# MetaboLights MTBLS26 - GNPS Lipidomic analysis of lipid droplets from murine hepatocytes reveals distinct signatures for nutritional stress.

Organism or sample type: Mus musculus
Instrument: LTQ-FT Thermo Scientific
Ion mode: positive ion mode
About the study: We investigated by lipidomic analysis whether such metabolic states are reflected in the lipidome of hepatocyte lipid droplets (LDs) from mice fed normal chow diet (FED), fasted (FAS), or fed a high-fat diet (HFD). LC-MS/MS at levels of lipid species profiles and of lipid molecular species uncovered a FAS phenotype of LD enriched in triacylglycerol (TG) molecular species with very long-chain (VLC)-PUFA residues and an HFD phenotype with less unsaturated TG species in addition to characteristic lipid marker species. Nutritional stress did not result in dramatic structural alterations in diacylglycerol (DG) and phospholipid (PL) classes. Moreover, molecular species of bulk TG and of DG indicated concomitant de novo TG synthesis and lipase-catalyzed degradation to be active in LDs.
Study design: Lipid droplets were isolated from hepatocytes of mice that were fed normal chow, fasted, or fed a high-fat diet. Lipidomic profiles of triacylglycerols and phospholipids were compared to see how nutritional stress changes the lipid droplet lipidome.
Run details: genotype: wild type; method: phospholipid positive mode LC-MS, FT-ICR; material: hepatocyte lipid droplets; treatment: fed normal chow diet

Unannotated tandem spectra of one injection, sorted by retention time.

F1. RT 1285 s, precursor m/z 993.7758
top (above 50% of base peak)	648.4039 / 647.4213
high (15-50%)	976.5895
mid (4-15%)	337.2944 / 696.4188 / 293.1885 / 958.6556 / 311.3347

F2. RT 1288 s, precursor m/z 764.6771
top (above 50% of base peak)	465.3194 / 603.4443
high (15-50%)	467.3309 / 463.2974 / 491.3240 / 575.4252 / 747.4466

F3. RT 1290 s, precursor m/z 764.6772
top (above 50% of base peak)	465.3211 / 603.4609
high (15-50%)	467.3433 / 463.2950 / 575.4203 / 491.3577 / 747.4178

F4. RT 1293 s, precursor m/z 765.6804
top (above 50% of base peak)	465.3317 / 603.4826
high (15-50%)	467.3401 / 463.2867 / 491.3520 / 604.4857 / 575.4083 / 466.3646 / 747.5101
mid (4-15%)	468.3571 / 464.3468 / 576.3535 / 492.3754 / 748.4753

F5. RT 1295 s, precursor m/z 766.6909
top (above 50% of base peak)	604.4768 / 466.3558 / 465.3332
high (15-50%)	468.3397 / 464.2231 / 576.4499 / 467.3512 / 603.5603 / 748.3787 / 492.3483 / 463.2301
mid (4-15%)	491.3345 / 575.4361

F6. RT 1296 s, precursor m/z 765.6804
top (above 50% of base peak)	465.3353 / 603.4255
high (15-50%)	467.3629 / 463.3178 / 575.4225 / 491.3281 / 604.4039 / 466.3929 / 747.4699
mid (4-15%)	468.3570 / 464.3600 / 492.2557 / 748.4760 / 576.4539

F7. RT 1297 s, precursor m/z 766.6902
top (above 50% of base peak)	604.4276 / 466.3455 / 465.3681
high (15-50%)	468.3704 / 464.3647 / 467.3847 / 748.4764 / 576.4463 / 492.3637 / 603.5074 / 463.3469
mid (4-15%)	491.3966 / 575.4434

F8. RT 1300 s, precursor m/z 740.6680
top (above 50% of base peak)	466.3468 / 578.4603 / 579.4612
high (15-50%)	467.3419 / 440.3326 / 465.3245 / 439.3768 / 441.3391 / 577.5175
mid (4-15%)	723.4288 / 722.4188

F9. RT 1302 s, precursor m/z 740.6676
top (above 50% of base peak)	466.3654 / 578.4378 / 579.4644 / 467.3542 / 440.3006
high (15-50%)	465.3754 / 439.2944 / 441.3167 / 577.3884
mid (4-15%)	723.4941 / 722.5339

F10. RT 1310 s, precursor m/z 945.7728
top (above 50% of base peak)	928.6435 / 600.4227
high (15-50%)	599.4081 / 648.4765 / 927.5756
mid (4-15%)	647.3970 / 598.5085 / 597.4367 / 650.4348 / 910.6070 / 649.4632 / 311.1105 / 337.2069

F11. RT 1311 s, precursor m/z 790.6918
top (above 50% of base peak)	773.5287 / 601.4457 / 629.4465 / 493.3544 / 491.3472
high (15-50%)	575.4282 / 463.3175 / 467.3468 / 755.5250 / 573.3922 / 489.3476 / 468.3501
mid (4-15%)	519.3840 / 517.3546

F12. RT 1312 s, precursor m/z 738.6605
top (above 50% of base peak)	465.3462 / 577.4494 / 439.3400
mid (4-15%)	721.4295

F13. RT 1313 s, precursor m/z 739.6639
top (above 50% of base peak)	465.3393 / 578.4745 / 466.3401 / 577.4861 / 439.3061
high (15-50%)	440.3141
mid (4-15%)	722.4330 / 721.5203

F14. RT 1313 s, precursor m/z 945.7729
top (above 50% of base peak)	928.6248 / 600.4422 / 599.4532
high (15-50%)	648.4217 / 927.6655 / 647.4769
mid (4-15%)	910.5393 / 337.2393 / 598.4615 / 311.1736 / 597.3911 / 650.4420 / 649.4585 / 338.1795

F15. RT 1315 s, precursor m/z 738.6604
top (above 50% of base peak)	465.3392 / 577.4099 / 439.3073
mid (4-15%)	721.4054

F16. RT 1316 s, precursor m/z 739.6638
top (above 50% of base peak)	465.3610 / 577.4272 / 578.3903 / 466.3299 / 439.3316
high (15-50%)	440.3117
mid (4-15%)	722.4900 / 721.5253

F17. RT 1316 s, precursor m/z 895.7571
top (above 50% of base peak)	878.6393
high (15-50%)	598.4323 / 877.6381 / 597.4547 / 600.4531
mid (4-15%)	599.4658 / 860.6166

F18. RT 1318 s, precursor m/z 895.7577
top (above 50% of base peak)	878.6183
high (15-50%)	598.4481 / 877.6710 / 597.4554 / 600.4708
mid (4-15%)	599.4528 / 860.5669

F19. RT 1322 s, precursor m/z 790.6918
top (above 50% of base peak)	773.4525 / 629.5018 / 601.4438 / 493.3079 / 575.4029
high (15-50%)	491.3511 / 467.3403 / 489.2878 / 517.3572 / 755.5440 / 463.2730 / 519.3455 / 573.4051
mid (4-15%)	289.2178

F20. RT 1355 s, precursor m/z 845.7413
top (above 50% of base peak)	828.6164 / 574.3887
high (15-50%)	573.4246 / 548.3694 / 600.4328 / 547.3898
mid (4-15%)	810.5659 / 599.4322 / 572.3838

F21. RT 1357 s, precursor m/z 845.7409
top (above 50% of base peak)	828.5456 / 574.3774
high (15-50%)	548.4194 / 573.4572 / 547.4321 / 600.4668
mid (4-15%)	810.6178 / 599.4078 / 572.3251

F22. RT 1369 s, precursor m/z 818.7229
top (above 50% of base peak)	547.4196 / 573.4136 / 801.5032 / 521.4061
high (15-50%)	545.4094 / 575.4390 / 601.4292 / 519.3775
mid (4-15%)	783.5596 / 549.3837 / 657.4265

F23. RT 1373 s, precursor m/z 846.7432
top (above 50% of base peak)	829.6511
high (15-50%)	601.5622 / 600.7197 / 547.8241 / 564.5491
mid (4-15%)	575.3279 / 548.6246 / 811.4967

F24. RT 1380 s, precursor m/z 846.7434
top (above 50% of base peak)	829.6083
high (15-50%)	575.4653 / 574.4138 / 549.4338 / 601.4826
mid (4-15%)	573.3093 / 811.7260 / 548.3688 / 600.4113 / 547.4725 / 551.5126 / 546.4973 / 572.1796 / 602.5629

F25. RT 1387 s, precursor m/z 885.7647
top (above 50% of base peak)	555.5439 / 573.4395
high (15-50%)	547.4518 / 579.3705
mid (4-15%)	829.9575 / 313.3182 / 525.2266 / 513.5016 / 337.2266 / 265.0000 / 501.3636 / 537.4545 / 237.1818 / 447.3636

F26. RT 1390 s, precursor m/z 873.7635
top (above 50% of base peak)	856.5765
mid (4-15%)	576.4083 / 600.4376 / 575.4664 / 838.5925 / 577.3820 / 574.4135 / 599.4365 / 602.5115 / 601.4551 / 578.3534 / 855.6973

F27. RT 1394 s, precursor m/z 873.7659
top (above 50% of base peak)	856.5630
mid (4-15%)	600.4725 / 576.4227 / 575.4446 / 599.4219 / 838.6342 / 574.4077 / 577.4001 / 578.3940 / 602.4240

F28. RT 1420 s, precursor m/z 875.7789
top (above 50% of base peak)	858.6309
high (15-50%)	577.4213 / 601.4972
mid (4-15%)	578.5720 / 602.4202 / 600.5159 / 840.4655 / 576.4604 / 603.4910 / 575.4637

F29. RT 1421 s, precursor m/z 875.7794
top (above 50% of base peak)	858.6730
mid (4-15%)	602.4559 / 601.4243 / 576.5464 / 577.4842 / 578.5124 / 840.6650 / 600.4095 / 857.8196 / 603.4076 / 575.4324 / 604.5889 / 574.4625

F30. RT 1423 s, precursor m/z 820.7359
top (above 50% of base peak)	549.3955 / 547.4330 / 575.4093 / 523.3949
high (15-50%)	521.3998 / 803.4993
mid (4-15%)	577.4273 / 546.9036

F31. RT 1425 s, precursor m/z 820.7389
top (above 50% of base peak)	547.4002 / 549.4427 / 575.4346
high (15-50%)	523.4008 / 521.3987 / 803.4894
mid (4-15%)	577.4455 / 603.4843

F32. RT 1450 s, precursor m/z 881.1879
top (above 50% of base peak)	863.8170 / 599.3809
high (15-50%)	525.5812 / 601.5628 / 625.6942
mid (4-15%)	543.5845 / 783.6391 / 531.5203 / 551.4951 / 563.3575 / 411.3532 / 545.4091 / 533.6293 / 617.6864

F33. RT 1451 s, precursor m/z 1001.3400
top (above 50% of base peak)	655.6190 / 653.6168
high (15-50%)	983.7151 / 625.5286 / 885.3176 / 649.5364
mid (4-15%)	679.2292 / 285.3193 / 627.1818

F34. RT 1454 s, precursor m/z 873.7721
top (above 50% of base peak)	856.6014
high (15-50%)	600.4361 / 576.4473
mid (4-15%)	575.4407 / 599.4067 / 855.6378 / 838.5760 / 574.4427 / 602.4327 / 578.4954 / 573.4081 / 577.5449

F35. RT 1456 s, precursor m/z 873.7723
top (above 50% of base peak)	856.6060
high (15-50%)	600.4727 / 576.4141 / 855.6241 / 575.4385
mid (4-15%)	599.4436 / 838.6292 / 574.4692 / 578.5472 / 577.5839 / 602.4531 / 573.4210 / 601.4798

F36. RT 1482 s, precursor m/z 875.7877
top (above 50% of base peak)	602.4564 / 858.5984 / 576.4640 / 601.5122 / 578.4544
high (15-50%)	575.4860 / 577.4907 / 840.5830
mid (4-15%)	604.4816 / 603.5008

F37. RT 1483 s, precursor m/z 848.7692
top (above 50% of base peak)	575.4349
high (15-50%)	549.3912 / 577.4089 / 551.3877
mid (4-15%)	831.5746 / 603.4507

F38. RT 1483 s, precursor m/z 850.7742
top (above 50% of base peak)	577.4196 / 576.4258
high (15-50%)	579.5120 / 553.3777 / 551.4382 / 833.7255 / 578.4990 / 552.5961
mid (4-15%)	575.2672 / 550.3322 / 552.0609 / 549.7390 / 833.0300 / 363.0334

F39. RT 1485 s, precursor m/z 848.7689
top (above 50% of base peak)	575.4098
high (15-50%)	549.3656 / 577.4059 / 551.3782
mid (4-15%)	831.5793 / 603.4284

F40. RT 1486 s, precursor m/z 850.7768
top (above 50% of base peak)	577.4119 / 576.4509 / 579.5760 / 552.4695
high (15-50%)	550.5548 / 833.6274 / 553.3992 / 578.5349 / 551.5060 / 549.4706 / 575.4344
mid (4-15%)	622.5930 / 574.7685 / 833.0269

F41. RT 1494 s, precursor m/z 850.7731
top (above 50% of base peak)	577.4706 / 576.3409 / 551.5333
high (15-50%)	833.5569 / 552.4809 / 550.4380 / 578.4268
mid (4-15%)	553.8339 / 579.7670 / 553.3262 / 579.0526 / 604.5100 / 594.4655 / 605.9062

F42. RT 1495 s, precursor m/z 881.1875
top (above 50% of base peak)	624.5375 / 598.3915 / 597.5118
high (15-50%)	600.4239 / 599.3394 / 623.4363 / 575.4327 / 602.4704
mid (4-15%)	626.6875 / 601.5588 / 576.5499 / 578.6224 / 625.3798 / 577.5928

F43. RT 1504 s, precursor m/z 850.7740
top (above 50% of base peak)	577.5086 / 576.4547 / 551.5297
high (15-50%)	552.4008 / 550.4070 / 578.5502 / 553.5899 / 575.4358 / 579.4308
mid (4-15%)	833.4151 / 833.9290 / 549.4733 / 263.2298

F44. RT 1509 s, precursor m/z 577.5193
top (above 50% of base peak)	265.1800
high (15-50%)	247.1874 / 239.0948 / 313.2368 / 320.2015 / 263.1837
mid (4-15%)	321.1819 / 149.1149 / 319.2238 / 503.4108 / 135.0707 / 264.2045 / 165.0943 / 314.1855

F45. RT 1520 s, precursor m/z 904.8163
top (above 50% of base peak)	604.4477 / 605.4362 / 887.7906
high (15-50%)	603.4479 / 607.6699 / 602.5049 / 869.8139
mid (4-15%)	606.5341 / 631.5462 / 577.5458 / 633.2279 / 573.5992 / 579.6476 / 576.4843

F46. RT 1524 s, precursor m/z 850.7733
top (above 50% of base peak)	577.4434
high (15-50%)	576.3596 / 551.4141 / 833.3025 / 552.5047 / 550.4072 / 553.5034
mid (4-15%)	578.3948 / 575.3167 / 833.8370

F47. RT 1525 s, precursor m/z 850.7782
top (above 50% of base peak)	577.4124
high (15-50%)	576.4704 / 551.3838 / 833.4450
mid (4-15%)	552.4705 / 550.5353 / 579.2791 / 605.3862 / 575.5786 / 553.5317 / 578.5200 / 815.7191

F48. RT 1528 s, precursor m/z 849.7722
top (above 50% of base peak)	576.4028 / 575.4277
high (15-50%)	578.4006 / 550.0522 / 552.3568 / 551.5739 / 577.3530
mid (4-15%)	549.1244 / 832.4826

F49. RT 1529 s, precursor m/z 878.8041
top (above 50% of base peak)	579.4679 / 578.4847 / 605.4553
high (15-50%)	604.4985 / 861.6329 / 577.4714 / 603.5206
mid (4-15%)	860.7227

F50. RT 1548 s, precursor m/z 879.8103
top (above 50% of base peak)	579.4733 / 580.4406
high (15-50%)	578.4611 / 605.5251 / 606.4769 / 604.4976 / 577.4320 / 862.4860
mid (4-15%)	863.0179 / 603.4142

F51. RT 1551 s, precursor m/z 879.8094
top (above 50% of base peak)	579.5269 / 580.4742 / 605.4083 / 578.4649 / 862.6004
high (15-50%)	606.4744 / 604.4229 / 577.4300
mid (4-15%)	603.5888 / 844.6700

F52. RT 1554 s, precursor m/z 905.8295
top (above 50% of base peak)	605.4893 / 606.4759 / 888.7767 / 604.4655
high (15-50%)	603.5252
mid (4-15%)	632.5120 / 607.5626 / 631.4411 / 888.0714 / 631.9456 / 870.5905 / 578.3574 / 608.5948 / 630.4039

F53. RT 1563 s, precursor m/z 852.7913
top (above 50% of base peak)	579.4489 / 578.4697
high (15-50%)	552.4999 / 553.4590 / 577.4612
mid (4-15%)	551.4976 / 835.5620

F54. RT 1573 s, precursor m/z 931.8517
top (above 50% of base peak)	914.7379
high (15-50%)	632.6375 / 630.5768 / 631.4469 / 601.4780 / 633.4761
mid (4-15%)	896.4583 / 604.6737 / 603.8964 / 634.4774

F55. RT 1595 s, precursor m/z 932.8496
top (above 50% of base peak)	915.4650 / 632.5521 / 633.5140 / 604.4573
high (15-50%)	605.5374 / 603.4226 / 631.5516 / 635.5085 / 602.4304
mid (4-15%)	916.0511 / 659.4653 / 897.8422 / 634.3354 / 658.5452

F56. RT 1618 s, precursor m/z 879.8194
top (above 50% of base peak)	606.5585 / 578.4450 / 580.3920
high (15-50%)	605.4707 / 579.5152 / 577.4414 / 862.5386 / 597.5440
mid (4-15%)	623.5922 / 552.2573

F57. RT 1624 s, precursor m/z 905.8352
top (above 50% of base peak)	606.5193 / 605.5259 / 632.4417 / 577.4936 / 631.4476 / 604.4581
high (15-50%)	578.4816 / 603.4234 / 888.6374 / 576.5226
mid (4-15%)	575.4764 / 887.6818 / 608.5781 / 607.4780

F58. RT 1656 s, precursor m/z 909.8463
top (above 50% of base peak)	627.4376 / 653.4401 / 625.4730 / 599.3677
high (15-50%)	631.5601 / 605.5702 / 597.3598
mid (4-15%)	603.5195 / 607.3851 / 575.4487 / 629.5721 / 577.4707

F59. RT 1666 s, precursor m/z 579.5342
top (above 50% of base peak)	253.0316
high (15-50%)	235.1369
mid (4-15%)	137.0944 / 179.1027 / 151.1463 / 311.3058 / 165.0515 / 309.3665 / 139.0514

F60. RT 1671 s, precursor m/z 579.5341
top (above 50% of base peak)	253.0136
high (15-50%)	137.0786
mid (4-15%)	151.0790 / 311.2528 / 165.2160 / 309.2844 / 179.2230

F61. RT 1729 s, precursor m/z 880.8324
top (above 50% of base peak)	607.5339 / 551.5505
high (15-50%)	579.5158 / 598.4699 / 624.4750 / 600.4867
mid (4-15%)	593.6281 / 578.7444 / 597.5080 / 623.6126 / 705.6888 / 380.4000

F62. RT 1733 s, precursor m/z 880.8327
top (above 50% of base peak)	607.4135 / 579.4494
high (15-50%)	551.3671 / 593.5703
mid (4-15%)	624.3995 / 598.4937 / 597.5377 / 599.4831

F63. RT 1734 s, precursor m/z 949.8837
top (above 50% of base peak)	650.5501 / 933.0079 / 604.4928 / 649.3087
high (15-50%)	706.9971 / 606.4694 / 627.6429 / 649.9016 / 648.7310 / 578.4647 / 563.6858 / 931.9511 / 669.5948 / 603.6812

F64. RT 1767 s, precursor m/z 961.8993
top (above 50% of base peak)	662.5037 / 661.5118
high (15-50%)	688.5372 / 944.6552 / 604.4897 / 603.4600 / 577.4522 / 687.5482 / 632.4680 / 578.4262 / 660.5523 / 634.5159 / 631.4907
mid (4-15%)	633.5279

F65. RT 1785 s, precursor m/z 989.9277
top (above 50% of base peak)	972.8390 / 689.5773 / 690.5414
high (15-50%)	688.5938 / 604.5124 / 603.5424 / 692.6016 / 691.6462 / 602.4730 / 705.6412 / 954.6803 / 605.5220
mid (4-15%)	633.5912 / 661.9984

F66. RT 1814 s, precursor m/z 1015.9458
top (above 50% of base peak)	998.6593
high (15-50%)	716.7220 / 691.3690
mid (4-15%)	604.6813 / 715.6787 / 426.4044 / 947.3179 / 629.5890 / 879.5901 / 980.8182 / 947.8182

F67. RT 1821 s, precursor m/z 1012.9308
top (above 50% of base peak)	995.8026
high (15-50%)	715.5673 / 713.5984 / 627.4839
mid (4-15%)	601.4558 / 629.5917 / 689.7695 / 655.7775 / 599.5572 / 663.5316 / 687.6330

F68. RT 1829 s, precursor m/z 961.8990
top (above 50% of base peak)	662.5157 / 604.4142
high (15-50%)	661.4773 / 688.5397 / 603.4282 / 944.5987 / 687.5654 / 576.4559 / 632.4603 / 664.6136 / 575.4645 / 663.5891
mid (4-15%)	578.6292 / 634.6654

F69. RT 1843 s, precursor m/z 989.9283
top (above 50% of base peak)	690.6091 / 972.5545
high (15-50%)	662.6065 / 603.7580 / 689.5726 / 604.5353 / 954.7283 / 663.6314 / 605.7749 / 660.8642
mid (4-15%)	634.2277 / 568.5071 / 263.3184 / 661.5885

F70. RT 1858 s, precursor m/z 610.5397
top (above 50% of base peak)	354.9936
mid (4-15%)	313.1804 / 575.5446 / 337.1661 / 281.0660 / 267.0567 / 593.3898 / 542.8848 / 221.2521 / 371.0171

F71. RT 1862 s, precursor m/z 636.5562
top (above 50% of base peak)	341.2150
high (15-50%)	621.3253 / 570.7554 / 339.2750 / 603.4841 / 365.2568 / 463.4293
mid (4-15%)	367.2703 / 502.8321 / 569.5622 / 477.2890 / 575.5204 / 626.4654 / 620.4566

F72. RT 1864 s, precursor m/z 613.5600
top (above 50% of base peak)	544.6698 / 356.0616
high (15-50%)	357.0763 / 545.8552 / 578.5761 / 357.8332 / 314.2353 / 595.6993 / 340.2951 / 476.9239
mid (4-15%)	418.9148 / 355.0511 / 530.9053 / 342.2930

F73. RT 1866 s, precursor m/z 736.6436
top (above 50% of base peak)	463.3588 / 575.4112 / 439.2918
high (15-50%)	465.2643 / 437.1935
mid (4-15%)	668.8317 / 719.3986 / 577.5587 / 600.7694 / 701.6733 / 668.0346

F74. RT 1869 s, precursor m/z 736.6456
top (above 50% of base peak)	575.4199 / 463.2770 / 439.2872
high (15-50%)	437.3839 / 465.3540
mid (4-15%)	577.5247 / 668.8615 / 719.5442

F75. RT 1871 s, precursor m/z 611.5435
top (above 50% of base peak)	356.0759 / 354.9969
high (15-50%)	542.9429
mid (4-15%)	576.2928 / 543.8738 / 268.0464 / 313.2655 / 282.1250 / 564.9425 / 267.1086 / 542.3668 / 594.1981

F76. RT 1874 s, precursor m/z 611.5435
top (above 50% of base peak)	356.0168 / 354.9974
high (15-50%)	542.7833
mid (4-15%)	576.3763 / 282.0541 / 543.7942 / 281.1798 / 267.1183 / 593.4498 / 415.9553 / 221.1257 / 536.9141 / 552.8575 / 314.3864

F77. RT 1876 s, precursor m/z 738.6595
top (above 50% of base peak)	465.3232 / 577.4401 / 439.2800
mid (4-15%)	721.3505 / 467.4432 / 549.4246 / 464.3451 / 576.8796

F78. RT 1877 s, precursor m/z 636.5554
top (above 50% of base peak)	601.4914 / 619.3719 / 568.6697
high (15-50%)	339.3221 / 618.5407 / 365.2805
mid (4-15%)	367.1096 / 578.8273 / 473.0841 / 591.4982 / 491.9083 / 554.8579 / 567.4997 / 491.0544

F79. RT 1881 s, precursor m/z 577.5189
top (above 50% of base peak)	265.1989
high (15-50%)	313.3083 / 239.1212 / 247.2959
mid (4-15%)	321.1868 / 508.7452 / 137.1360 / 221.1811 / 503.4528 / 489.0992

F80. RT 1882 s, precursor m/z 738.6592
top (above 50% of base peak)	465.3310 / 577.4195 / 439.3144
mid (4-15%)	721.4406 / 467.4192 / 440.4400

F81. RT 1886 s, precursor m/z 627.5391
top (above 50% of base peak)	466.3260
high (15-50%)	465.3431 / 327.3288
mid (4-15%)	558.8076 / 610.4559 / 328.2910

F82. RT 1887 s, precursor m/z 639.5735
top (above 50% of base peak)	342.2394 / 570.8400 / 604.5443
high (15-50%)	366.3212 / 478.3106 / 339.2918 / 621.9974 / 367.3477 / 622.5685 / 340.2793 / 341.2717 / 556.8146 / 593.0804
mid (4-15%)	162.9993

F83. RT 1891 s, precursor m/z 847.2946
top (above 50% of base peak)	573.5328 / 575.5286
high (15-50%)	549.5035 / 829.7066 / 547.5848 / 778.8152
mid (4-15%)	601.5157 / 577.5479 / 765.1286

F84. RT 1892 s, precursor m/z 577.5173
top (above 50% of base peak)	265.2189
mid (4-15%)	221.0777 / 239.1670 / 508.6914 / 503.5714 / 321.3566 / 355.1868 / 401.0956

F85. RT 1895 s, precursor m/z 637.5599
top (above 50% of base peak)	602.5157 / 620.3549
high (15-50%)	590.9528 / 570.0217
mid (4-15%)	340.4098 / 381.1378 / 568.8259 / 338.0423 / 480.4982 / 438.4063 / 476.8630 / 595.9553 / 337.1818

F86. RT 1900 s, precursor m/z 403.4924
top (above 50% of base peak)	384.9089 / 385.4392 / 386.0052
high (15-50%)	343.0651 / 242.7775 / 329.0398 / 334.8698 / 368.3520 / 293.2718 / 382.9486 / 358.0760 / 304.0515 / 356.9066 / 361.9506

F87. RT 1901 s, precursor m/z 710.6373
top (above 50% of base peak)	437.3427 / 549.5306 / 439.2614
high (15-50%)	411.3595 / 577.3662
mid (4-15%)	692.8610 / 465.3272 / 693.5588 / 409.3803 / 676.4983

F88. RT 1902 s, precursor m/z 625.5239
top (above 50% of base peak)	464.3920
high (15-50%)	463.3010 / 328.1516 / 327.2338
mid (4-15%)	608.2408 / 556.8489

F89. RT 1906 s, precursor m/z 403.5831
top (above 50% of base peak)	385.1734
high (15-50%)	343.0393 / 386.1617 / 311.1711 / 367.2312 / 344.9885
mid (4-15%)	363.1349 / 328.7301 / 269.0434 / 374.8565 / 258.9599 / 334.8677 / 258.1488 / 227.0462

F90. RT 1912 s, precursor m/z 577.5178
top (above 50% of base peak)	265.1816
high (15-50%)	247.2690 / 313.2409 / 508.8860
mid (4-15%)	221.0938 / 414.9504 / 281.1667 / 547.5391 / 503.4621 / 446.6757 / 361.4167

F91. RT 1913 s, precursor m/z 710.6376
top (above 50% of base peak)	437.3503 / 549.3903 / 439.2985
high (15-50%)	577.5082 / 411.3950
mid (4-15%)	465.4482 / 693.1805 / 412.4103 / 410.2025 / 642.8113 / 663.9073
